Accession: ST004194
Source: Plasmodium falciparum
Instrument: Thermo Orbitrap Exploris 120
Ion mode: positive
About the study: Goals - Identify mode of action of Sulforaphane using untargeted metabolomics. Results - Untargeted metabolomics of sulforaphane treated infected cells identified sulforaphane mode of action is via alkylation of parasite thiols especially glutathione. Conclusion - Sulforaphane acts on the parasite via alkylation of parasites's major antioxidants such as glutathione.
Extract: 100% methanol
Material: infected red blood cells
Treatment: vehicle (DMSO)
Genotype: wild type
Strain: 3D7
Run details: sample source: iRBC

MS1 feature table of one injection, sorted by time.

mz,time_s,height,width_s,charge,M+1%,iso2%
213.095,626,1.0e6,32,-,-,-
664.154,626,6.6e5,16,-,-,-
229.182,626,3.4e5,14,-,-,-
170.140,626,3.0e5,5,-,-,-
162.076,626,2.9e5,46,-,-,-
185.077,626,2.4e5,19,-,-,-
1006.661,627,8.1e5,14,2,83,-
664.147,627,4.1e5,17,-,-,-
199.127,627,2.4e5,11,-,-,-
454.368,627,2.2e5,33,-,-,-
212.100,628,9.9e5,18,-,-,-
307.212,628,3.3e5,62,-,-,-
783.573,628,2.3e5,39,-,-,-
170.058,629,2.1e6,12,-,-,-
875.204,629,1.2e6,21,1,46,-
212.088,629,1.1e6,17,-,-,-
136.062,629,5.2e5,19,-,-,-
801.684,629,5.1e5,16,-,-,-
731.606,629,3.6e5,29,-,-,-
252.144,629,2.8e5,34,-,-,-
234.097,629,2.8e5,24,-,-,-
168.069,629,2.5e5,44,-,-,-
690.114,629,2.2e5,13,-,-,-
381.146,629,7.3e5,10,-,-,-
103.123,629,3.1e5,66,-,-,-
775.605,629,3.0e5,24,-,-,-
769.661,629,2.3e5,13,-,-,-
686.100,630,9.2e5,26,1,26,-
266.142,630,7.3e5,15,-,-,-
194.085,630,6.9e5,32,-,-,-
684.683,630,4.6e5,8,-,-,-
760.424,630,4.5e5,9,-,-,-
291.499,630,4.5e5,22,-,-,-
542.289,630,3.7e5,21,-,-,-
900.172,630,3.4e5,6,2,108,-
375.199,630,2.5e5,17,-,-,-
166.050,630,2.2e5,12,-,-,-
432.220,631,1.3e6,14,1,20,-
247.140,631,6.5e5,12,-,-,-
701.339,631,2.6e5,13,1,44,-
423.183,632,1.6e6,48,-,-,-
444.201,632,1.2e6,12,1,15,-
250.047,632,6.6e5,14,-,-,-
262.051,632,2.8e5,19,-,-,-
113.071,632,2.2e5,36,-,-,-
375.224,633,2.2e6,15,1,16,-
340.273,633,5.0e5,21,-,-,-
323.164,633,4.6e5,13,-,-,-
315.159,633,4.1e5,25,-,-,-
382.201,633,3.2e5,11,-,-,-
248.035,633,2.2e5,11,-,-,-
710.311,634,9.8e5,15,1,30,-
227.183,634,3.4e5,16,-,-,-
345.069,634,2.8e5,12,-,-,-
149.023,634,2.5e5,35,-,-,-
586.312,635,4.0e5,14,-,-,-
301.179,635,2.6e5,28,-,-,-
342.166,636,5.3e5,43,-,-,-
760.311,636,3.2e5,8,-,-,-
166.089,637,2.2e6,84,-,-,-
413.289,637,8.7e5,160,-,-,-
112.050,637,8.1e5,12,-,-,-
495.102,637,6.5e5,9,-,-,-
214.119,637,4.8e5,10,-,-,-
258.101,637,4.8e5,5,-,-,-
214.102,637,2.7e5,40,-,-,-
292.150,637,2.7e5,11,-,-,-
340.775,637,2.6e5,20,-,-,-
247.092,638,1.4e6,13,-,-,-
456.209,638,6.3e5,24,-,-,-
191.103,638,5.5e5,15,-,-,-
362.076,638,4.8e5,12,-,-,-
257.153,638,3.7e5,28,-,-,-
453.371,638,3.2e5,27,-,-,-
261.145,638,2.2e5,12,-,-,-
347.193,639,7.9e5,12,-,-,-
432.307,639,7.8e5,87,1,29,-
362.084,639,2.8e5,8,-,-,-
842.345,639,2.7e5,22,-,-,-
629.326,639,2.6e5,16,-,-,-
469.198,640,9.8e5,10,1,18,-
453.364,640,8.3e5,29,-,-,-
336.088,640,7.1e5,15,-,-,-
340.273,640,6.9e5,15,-,-,-
679.550,640,5.6e5,46,-,-,-
326.182,640,5.5e5,13,-,-,-
339.186,640,5.3e5,15,-,-,-
549.270,640,5.3e5,9,-,-,-
413.790,640,4.6e5,10,-,-,-
235.689,640,4.5e5,14,-,-,-
412.797,640,4.1e5,28,-,-,-
230.079,640,3.3e5,14,-,-,-
277.199,640,3.2e5,137,-,-,-
351.752,640,2.8e5,16,-,-,-
210.089,640,2.6e5,17,-,-,-
687.082,640,2.3e5,5,-,-,-
445.165,640,6.5e5,13,-,-,-
227.183,640,3.8e5,17,-,-,-
439.194,640,3.5e5,15,-,-,-
300.159,640,2.7e5,31,-,-,-
480.162,640,2.3e5,5,-,-,-
827.265,640,2.3e5,23,-,-,-
425.045,641,1.1e6,15,-,-,-
258.101,641,4.9e5,14,-,-,-
259.107,641,2.4e5,11,-,-,-
280.092,642,1.9e6,9,1,8,-
309.129,642,5.2e5,27,-,-,-
614.181,642,4.0e5,18,-,-,-
873.280,642,3.4e5,9,1,46,-
300.197,642,2.9e5,23,-,-,-
406.132,642,2.7e5,13,-,-,-
491.180,642,2.5e5,7,-,-,-
296.066,642,2.4e5,8,-,-,-
277.103,643,1.3e6,13,-,-,-
250.051,643,9.1e5,21,-,-,-
269.074,643,3.4e5,9,-,-,-
350.268,643,2.5e5,15,-,-,-
416.156,643,2.2e5,8,-,-,-
430.193,644,4.2e5,16,-,-,-
310.075,644,3.6e5,12,-,-,-
641.282,644,3.4e5,11,-,-,-
299.085,644,3.3e5,10,-,-,-
395.215,645,6.2e5,22,-,-,-
104.107,645,4.7e5,19,-,-,-
229.182,645,3.4e5,23,-,-,-
192.106,645,2.2e5,6,-,-,-
417.246,647,7.9e5,14,-,-,-
100.112,647,5.8e5,13,-,-,-
541.161,647,4.6e5,16,-,-,-
342.141,647,4.5e5,13,-,-,-
88.076,648,1.1e6,25,-,-,-
497.199,648,1.1e6,13,1,29,-
122.081,648,5.8e5,26,-,-,-
265.886,648,4.4e5,30,-,-,-
403.194,648,3.9e5,13,-,-,-
377.203,648,3.2e5,9,-,-,-
158.165,648,2.8e5,35,-,-,-
526.874,648,2.6e5,16,-,-,-
89.071,649,1.5e6,68,-,-,-
212.089,649,6.4e5,20,-,-,-
340.249,649,5.9e5,6,-,-,-
487.263,649,5.1e5,13,-,-,-
346.047,649,4.8e5,15,-,-,-
227.170,649,2.8e5,15,-,-,-
340.274,650,4.8e5,17,-,-,-
228.099,650,3.9e5,12,-,-,-
679.543,650,3.7e5,37,-,-,-
245.205,650,3.0e5,20,-,-,-
383.204,650,2.9e5,14,-,-,-
798.257,650,2.7e5,6,-,-,-
637.144,650,2.7e5,13,-,-,-
699.256,650,2.6e5,57,-,-,-
253.065,650,2.5e5,9,-,-,-
235.913,650,2.4e5,22,-,-,-
413.745,650,2.2e5,5,-,-,-
308.100,650,1.1e6,10,-,-,-
276.119,650,3.9e5,9,-,-,-
760.758,650,3.4e5,11,-,-,-
304.114,650,2.5e5,12,-,-,-
319.272,650,2.3e5,17,-,-,-
498.256,651,8.7e5,14,-,-,-
252.073,651,2.9e5,14,-,-,-
198.089,652,8.8e5,15,-,-,-
177.100,652,6.0e5,13,-,-,-
308.106,652,5.1e5,10,-,-,-
331.077,652,4.8e5,15,-,-,-
308.072,652,2.6e5,8,-,-,-
84.044,652,2.3e5,12,-,-,-
290.117,652,2.2e5,7,-,-,-
333.177,652,2.2e5,8,-,-,-
637.158,653,1.1e6,13,1,25,-
146.980,653,7.6e5,38,-,-,-
923.261,653,6.4e5,11,1,50,-
340.246,653,5.9e5,15,-,-,-
353.193,653,4.9e5,10,-,-,-
145.097,653,4.7e5,154,-,-,-
641.317,653,3.2e5,13,-,-,-
359.193,653,3.0e5,11,-,-,-
147.113,653,2.7e5,15,-,-,-
157.170,653,2.7e5,26,-,-,-
190.071,653,2.6e5,5,-,-,-
259.165,653,2.5e5,152,-,-,-
309.089,654,1.6e6,13,-,-,-
296.172,654,1.5e6,10,1,14,-
233.059,654,8.8e5,10,-,-,-
272.233,654,6.4e5,78,-,-,-
233.077,654,5.9e5,11,-,-,-
922.258,654,5.2e5,12,-,-,-
72.044,654,5.2e5,66,-,-,-
306.076,654,4.6e5,15,-,-,-
227.168,654,3.7e5,33,-,-,-
148.589,654,3.5e5,12,-,-,-
291.064,654,3.4e5,12,-,-,-
343.296,654,3.4e5,79,-,-,-
499.259,654,3.3e5,10,-,-,-
161.092,654,3.2e5,17,-,-,-
245.059,654,3.2e5,10,-,-,-
370.688,654,3.0e5,6,-,-,-
285.743,654,2.7e5,30,-,-,-
259.202,654,2.5e5,31,-,-,-
760.220,654,2.5e5,14,-,-,-
383.150,654,2.4e5,13,-,-,-
724.570,655,1.8e6,35,1,42,-
244.202,655,1.8e6,41,-,-,-
74.096,655,1.4e6,156,-,-,-
595.177,655,1.3e6,13,1,22,-
75.613,655,1.3e6,232,-,-,-
499.405,655,7.8e5,79,-,-,-
679.473,655,6.0e5,170,-,-,-
679.463,655,2.7e5,75,-,-,-
246.145,655,2.6e5,7,-,-,-
76.021,655,2.5e5,10,-,-,-
314.158,655,2.3e5,11,-,-,-
179.048,656,9.9e5,11,-,-,-
308.082,656,8.8e5,11,-,-,-
453.327,656,7.0e5,34,-,-,-
308.113,656,2.5e5,12,-,-,-
356.255,656,2.4e5,6,-,-,-
386.069,656,2.2e5,11,-,-,-
760.312,657,5.6e5,8,-,-,-
134.045,657,4.5e5,12,-,-,-
213.095,657,4.2e5,12,-,-,-
615.302,657,3.4e5,12,-,-,-
679.481,657,2.8e5,18,-,-,-
213.090,657,2.6e5,8,-,-,-
687.201,657,2.3e5,16,-,-,-
130.050,657,2.2e5,6,-,-,-
263.087,658,1.6e6,12,1,12,-
343.153,658,1.2e6,7,-,-,-
86.060,658,7.2e5,13,-,-,-
760.424,658,5.8e5,11,-,-,-
227.183,658,3.2e5,5,-,-,-
252.108,658,2.9e5,10,-,-,-
279.093,658,2.2e5,37,-,-,-
316.151,659,1.7e6,10,-,-,-
235.689,659,2.3e5,5,-,-,-
125.000,660,5.7e5,4,-,-,-
798.241,660,5.2e5,7,-,-,-
587.280,660,3.3e5,5,-,-,-
551.124,660,2.4e5,5,-,-,-
396.157,660,2.4e5,7,-,-,-
351.752,660,2.2e5,8,-,-,-
799.243,660,2.4e6,20,1,46,16
513.139,660,1.2e6,7,-,-,-
300.265,660,2.7e5,43,-,-,-
306.130,661,1.0e6,10,-,-,-
613.296,661,4.8e5,6,-,-,-
317.154,661,3.0e5,9,-,-,-
367.122,662,6.5e5,16,-,-,-
696.206,662,3.4e5,6,-,-,-
425.167,662,2.9e5,6,-,-,-
527.238,662,2.7e5,6,-,-,-
229.182,663,2.8e5,9,-,-,-
526.432,663,2.3e5,18,-,-,-
499.216,664,8.5e5,12,-,-,-
184.103,664,7.5e5,19,-,-,-
674.224,664,2.8e5,7,-,-,-
158.096,664,2.4e5,20,-,-,-
578.227,665,2.0e6,11,-,-,-
358.245,665,8.7e5,11,-,-,-
134.081,665,8.0e5,13,-,-,-
184.100,665,7.0e5,5,-,-,-
453.363,665,6.8e5,17,-,-,-
592.162,665,4.1e5,8,-,-,-
698.544,665,2.6e5,26,-,-,-
714.738,665,2.3e5,4,-,-,-
184.063,666,1.4e6,5,-,-,-
304.162,666,5.8e5,14,-,-,-
384.115,666,5.0e5,14,-,-,-
469.657,666,4.2e5,14,-,-,-
641.739,666,3.0e5,9,-,-,-
683.524,666,2.6e5,9,-,-,-
264.054,666,2.4e5,9,-,-,-
292.058,666,2.4e5,12,-,-,-
203.085,667,1.5e6,21,-,-,-
184.054,667,1.3e6,9,-,-,-
453.321,667,6.5e5,6,-,-,-
733.271,667,6.1e5,5,-,-,-
217.130,667,4.2e5,13,-,-,-
98.984,667,3.6e5,15,-,-,-
331.254,667,3.2e5,31,-,-,-
317.147,667,3.0e5,6,-,-,-
184.061,668,1.8e6,17,-,-,-
203.081,668,8.4e5,26,-,-,-
74.060,668,6.8e5,15,-,-,-
579.231,668,4.0e5,11,-,-,-
348.257,668,4.0e5,3,-,-,-
584.413,669,1.7e6,7,1,27,-
367.159,669,4.9e5,8,-,-,-
371.265,669,4.8e5,64,-,-,-
538.163,669,3.4e5,36,-,-,-
307.104,669,3.4e5,8,-,-,-
316.140,669,2.9e5,12,-,-,-
810.581,670,1.4e6,9,1,43,-
378.124,670,1.3e6,10,2,49,-
184.059,670,1.1e6,15,-,-,-
132.080,670,1.1e6,9,-,-,-
572.187,670,7.6e5,9,-,-,-
456.353,670,6.3e5,13,-,-,-
636.409,670,5.7e5,8,-,-,-
498.209,670,5.1e5,6,-,-,-
519.322,670,4.4e5,9,-,-,-
339.108,670,4.3e5,13,-,-,-
526.230,670,3.4e5,11,-,-,-
368.137,671,1.2e6,9,-,-,-
286.591,671,1.1e6,10,-,-,-
250.111,671,8.0e5,10,-,-,-
428.109,671,5.2e5,8,-,-,-
263.146,671,4.8e5,9,-,-,-
120.102,671,4.6e5,10,-,-,-
905.680,671,3.9e5,20,-,-,-
199.180,671,3.4e5,27,-,-,-
133.074,671,2.0e6,14,-,-,-
125.000,671,1.6e6,18,-,-,-
518.318,671,7.3e5,12,-,-,-
187.081,671,5.9e5,19,-,-,-
570.315,671,4.0e5,10,-,-,-
375.239,671,2.7e5,66,-,-,-
389.121,672,1.7e6,15,-,-,-
367.154,672,1.4e6,13,-,-,-
485.201,672,1.2e6,10,1,20,-
504.303,672,6.8e5,12,-,-,-
618.204,672,6.4e5,12,-,-,-
556.299,672,6.2e5,11,-,-,-
114.066,672,4.2e5,22,-,-,-
943.651,672,3.6e5,14,-,-,-
353.096,672,2.2e5,8,-,-,-
419.163,673,1.1e6,8,-,-,-
312.132,673,9.2e5,9,-,-,-
184.045,673,7.3e5,21,-,-,-
432.174,673,5.9e5,14,-,-,-
340.154,673,5.1e5,11,-,-,-
698.255,673,4.6e5,78,-,-,-
459.222,673,4.2e5,6,-,-,-
454.848,673,2.7e5,12,-,-,-
549.137,673,2.5e5,11,-,-,-
906.682,673,2.4e5,4,-,-,-
397.150,674,1.2e6,8,-,-,-
361.183,674,9.7e5,11,-,-,-
276.155,674,9.6e5,15,-,-,-
353.109,674,4.7e5,8,-,-,-
801.249,674,4.3e5,6,-,-,-
419.177,675,4.7e5,10,-,-,-
83.060,675,2.8e5,19,-,-,-
626.234,675,2.3e5,7,-,-,-
427.232,676,1.6e6,12,1,29,-
367.164,676,6.0e5,20,-,-,-
323.145,676,4.5e5,6,-,-,-
146.081,676,3.1e5,52,-,-,-
229.182,676,2.9e5,18,-,-,-
788.672,676,2.8e5,32,-,-,-
302.135,677,2.2e6,13,1,19,-
472.162,677,8.9e5,11,-,-,-
518.130,677,5.9e5,10,-,-,-
274.103,677,4.8e5,8,-,-,-
359.148,677,4.8e5,10,-,-,-
611.103,677,4.6e5,11,-,-,-
352.064,677,4.5e5,10,-,-,-
245.186,677,4.2e5,54,-,-,-
453.373,677,4.2e5,5,-,-,-
318.202,677,4.0e5,9,-,-,-
473.155,677,3.7e5,13,-,-,-
672.181,677,3.5e5,10,-,-,-
213.094,677,3.5e5,10,-,-,-
598.417,677,3.2e5,8,-,-,-
473.139,677,3.2e5,10,-,-,-
613.181,677,3.0e5,14,-,-,-
450.100,677,2.8e5,4,-,-,-
817.707,677,2.3e5,7,-,-,-
206.055,678,2.2e6,24,-,-,-
455.254,678,1.4e6,13,-,-,-
263.050,678,1.3e6,12,-,-,-
415.230,678,5.5e5,8,-,-,-
480.261,678,4.7e5,12,-,-,-
499.181,678,3.5e5,25,-,-,-
614.138,678,2.7e5,7,-,-,-
335.064,679,1.2e6,12,-,-,-
435.146,679,8.9e5,11,-,-,-
104.107,679,4.8e5,9,-,-,-
205.082,679,4.8e5,11,-,-,-
537.166,679,4.8e5,16,-,-,-
342.133,679,4.1e5,11,-,-,-
222.029,679,3.9e5,9,-,-,-
513.223,679,3.6e5,9,-,-,-
288.155,679,3.2e5,16,-,-,-
149.057,679,3.2e5,8,-,-,-
292.061,679,3.0e5,7,-,-,-
350.149,679,2.4e5,8,-,-,-
110.071,680,1.1e6,16,-,-,-
378.146,680,4.0e5,8,-,-,-
132.065,680,3.7e5,14,-,-,-
239.149,680,3.3e5,67,-,-,-
746.569,680,3.1e5,34,-,-,-
124.039,680,2.8e5,13,-,-,-
413.162,681,1.3e6,12,-,-,-
519.114,681,1.1e6,9,-,-,-
531.252,681,5.6e5,16,-,-,-
112.050,681,5.4e5,8,-,-,-
483.150,681,3.6e5,11,-,-,-
267.097,681,3.2e5,8,-,-,-
